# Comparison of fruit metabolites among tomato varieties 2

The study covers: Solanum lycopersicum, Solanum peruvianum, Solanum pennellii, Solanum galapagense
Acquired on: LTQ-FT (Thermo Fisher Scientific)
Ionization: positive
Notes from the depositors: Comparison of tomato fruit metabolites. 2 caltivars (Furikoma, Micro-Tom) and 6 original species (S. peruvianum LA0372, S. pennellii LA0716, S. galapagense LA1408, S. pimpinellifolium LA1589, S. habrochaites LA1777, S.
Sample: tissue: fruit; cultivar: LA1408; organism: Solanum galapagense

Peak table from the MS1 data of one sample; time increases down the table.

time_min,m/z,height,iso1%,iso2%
6.63,379.038,3.5e4,-,-
6.66,324.207,1.1e4,-,-
6.69,515.082,3.9e4,-,-
6.72,295.101,3.1e4,-,-
6.72,610.216,2.1e4,-,-
6.77,377.041,3.3e4,-,-
6.80,667.229,6.2e4,-,-
6.80,603.153,2.6e4,-,-
6.80,207.159,1.3e4,-,-
6.84,505.176,7.0e4,-,-
6.84,847.292,3.8e4,-,-
6.84,637.218,3.8e4,-,-
6.84,204.087,3.1e4,-,-
6.84,655.229,2.4e4,-,-
6.84,817.281,2.2e4,-,-
6.84,344.127,1.7e4,-,-
6.84,1113.449,1.7e4,-,-
6.84,195.088,1.6e4,-,-
6.84,1063.000,1.6e4,-,-
6.84,428.036,1.4e4,-,-
6.87,294.264,3.2e4,-,-
6.87,610.272,1.5e4,-,-
6.90,607.171,5.3e4,-,-
6.90,249.206,5.0e4,-,-
6.90,351.069,3.7e4,-,-
6.90,168.066,2.1e4,-,-
6.90,263.016,1.3e4,-,-
6.90,273.076,8.7e3,-,-
6.93,255.097,7.4e4,-,-
6.93,1027.380,2.1e4,-,-
6.93,235.179,1.7e4,-,-
6.93,324.207,1.0e4,-,-
6.93,252.217,9.7e3,-,-
6.96,609.270,4.5e4,-,-
6.96,236.184,2.9e4,-,-
6.96,611.286,1.8e4,-,-
6.96,195.088,1.3e4,-,-
6.96,573.165,1.1e4,-,-
6.96,469.353,9.8e3,-,-
6.96,610.210,7.3e3,-,-
6.96,336.274,6.9e3,-,-
6.99,725.233,2.3e4,-,-
6.99,540.612,1.5e4,105,-
7.02,609.291,1.9e4,-,-
7.02,818.913,1.1e4,-,-
7.05,330.139,5.7e4,-,-
7.05,313.113,5.0e4,-,-
7.05,351.069,4.6e4,-,-
7.07,457.156,2.2e4,-,-
7.10,607.208,6.6e4,-,-
7.10,609.166,3.8e4,-,-
7.10,475.166,2.0e4,-,-
7.13,355.123,5.7e4,-,-
7.13,361.053,5.6e4,-,-
7.19,159.113,6.4e4,-,-
7.19,440.175,6.0e4,-,-
7.19,366.284,3.1e4,-,-
7.19,207.159,1.5e4,-,-
7.19,195.087,1.2e4,-,-
7.22,630.179,6.9e4,-,-
7.37,377.041,4.4e4,-,-
7.37,198.185,2.0e4,-,-
7.37,213.097,1.4e4,-,-
7.43,115.087,1.5e4,-,-
7.45,249.206,5.0e4,-,-
7.45,195.088,1.7e4,-,-
7.45,810.431,7.4e3,-,-
7.48,294.263,3.0e4,-,-
7.54,381.035,1.7e4,-,-
7.54,785.310,1.0e4,-,-
7.59,818.911,1.2e4,-,-
7.62,377.041,4.6e4,-,-
7.65,266.232,1.9e4,-,-
7.68,325.112,3.1e4,-,-
7.68,818.410,1.4e4,-,-
7.68,376.029,1.0e4,-,-
7.68,1119.720,9.9e3,-,-
7.71,249.206,4.8e4,-,-
7.71,810.374,1.3e4,-,-
7.71,170.081,5.1e3,-,-
7.74,207.159,1.0e4,-,-
7.74,308.093,4.2e3,-,-
7.76,251.069,9.6e3,-,-
7.79,1139.645,7.7e3,-,-
7.85,308.000,1.2e4,-,-
7.85,379.032,6.3e3,-,-
7.85,279.159,3.6e3,-,-
7.88,609.289,2.0e4,-,-
7.88,1103.697,1.3e4,-,-
7.88,610.210,8.0e3,-,-
7.91,224.185,6.3e3,-,-
7.93,207.159,1.4e4,-,-
7.96,235.060,5.5e3,-,-
7.99,1495.763,8.0e3,-,-
7.99,266.235,3.3e3,-,-
8.02,294.264,3.1e4,-,-
8.02,325.113,2.5e4,-,-
8.02,142.097,4.7e3,-,-
8.05,249.206,4.9e4,-,-
8.05,252.217,1.2e4,-,-
8.05,612.207,6.2e3,-,-
8.07,204.087,1.8e4,-,-
8.16,294.264,3.0e4,-,-
8.16,323.097,1.6e4,-,-
8.19,249.206,4.3e4,-,-
8.19,168.065,1.5e4,-,-
8.19,207.159,1.3e4,-,-
8.19,324.207,1.2e4,-,-
8.19,382.029,9.3e3,-,-
8.22,305.086,2.1e4,-,-
8.22,204.087,1.7e4,-,-
8.25,376.041,1.8e4,-,-
8.28,391.284,1.1e4,-,-
8.28,239.212,5.7e3,-,-
8.31,249.206,4.4e4,-,-
8.31,294.264,3.1e4,-,-
8.31,236.184,3.1e4,-,-
8.31,177.039,1.9e4,-,-
8.34,218.066,3.1e4,-,-
8.36,811.916,2.7e4,-,-
8.36,609.289,2.0e4,-,-
8.39,222.097,6.2e3,-,-
8.39,786.314,5.9e3,-,-
8.42,163.060,1.6e4,-,-
8.45,898.429,6.8e3,-,-
8.45,224.186,6.6e3,-,-
8.45,1102.663,5.0e3,-,-
8.45,811.436,4.2e3,-,-
8.48,249.206,4.5e4,22,-
8.48,295.267,6.1e3,-,-
8.51,785.311,1.4e4,-,-
8.51,150.058,5.4e3,-,-
8.54,218.066,4.0e4,-,-
8.56,223.377,5.0e3,-,-
8.59,142.097,6.8e3,-,-
8.62,177.039,2.3e4,-,-
8.62,812.417,8.9e3,-,-
8.62,378.045,4.1e3,-,-
8.65,380.033,7.8e4,21,-
8.65,1118.718,1.1e4,-,-
8.65,143.118,7.8e3,-,-
8.65,172.170,5.0e3,-,-
8.65,811.374,4.4e3,-,-
8.68,540.611,2.3e4,92,-
8.68,325.113,1.8e4,-,-
8.68,810.432,9.3e3,90,-
8.68,469.353,8.9e3,-,-
8.68,551.852,5.2e3,-,-
8.71,249.206,4.3e4,-,-
8.71,339.092,1.1e4,-,-
8.74,308.091,6.5e4,-,-
8.74,376.041,1.7e4,-,-
8.74,168.065,1.3e4,-,-
8.74,287.162,5.9e3,-,-
8.77,324.207,1.2e4,-,-
8.80,249.206,3.6e4,-,-
8.80,325.113,2.7e4,-,-
8.80,609.290,2.2e4,-,-
8.80,266.232,1.9e4,-,-
8.80,195.087,1.5e4,-,-
8.80,244.093,1.1e4,-,-
8.80,256.081,7.1e3,-,-
8.82,469.353,1.1e4,-,-
8.85,204.087,1.8e4,-,-
8.85,143.118,6.7e3,-,-
8.85,607.264,4.0e3,-,-
8.88,163.060,1.5e4,-,-
8.88,1139.649,6.2e3,-,-
8.95,230.990,2.4e4,-,-
8.98,234.061,1.8e4,-,-
8.98,195.088,1.5e4,-,-
8.98,500.116,9.9e3,-,-
8.98,1101.660,6.9e3,-,-
8.98,540.602,6.1e3,64,-
9.00,309.094,8.9e3,-,-
9.00,1495.782,8.0e3,-,-
9.00,281.008,5.3e3,-,-
9.03,210.061,4.0e4,-,-
9.03,244.093,8.0e3,-,-
9.06,409.019,3.6e4,-,-
9.06,385.060,1.5e4,-,-
9.06,437.972,1.0e4,-,-
9.06,224.186,9.0e3,-,-
9.06,609.241,3.3e3,-,-
9.09,379.038,4.7e4,-,-
9.09,906.929,2.6e4,-,-
9.09,294.264,2.4e4,23,-
9.09,172.170,5.6e3,-,-
9.12,500.118,1.5e4,-,-
9.12,381.035,1.4e4,-,-
9.12,238.092,1.2e4,-,-
9.12,230.988,5.0e3,-,-
9.15,409.019,4.6e4,14,-
9.15,402.087,3.7e4,-,-
9.18,198.185,1.5e4,-,-
9.18,619.056,1.3e4,-,-
9.18,308.088,8.2e3,-,-
9.18,337.076,5.6e3,-,-
9.21,193.034,5.5e4,-,-
9.23,238.092,1.9e4,-,-
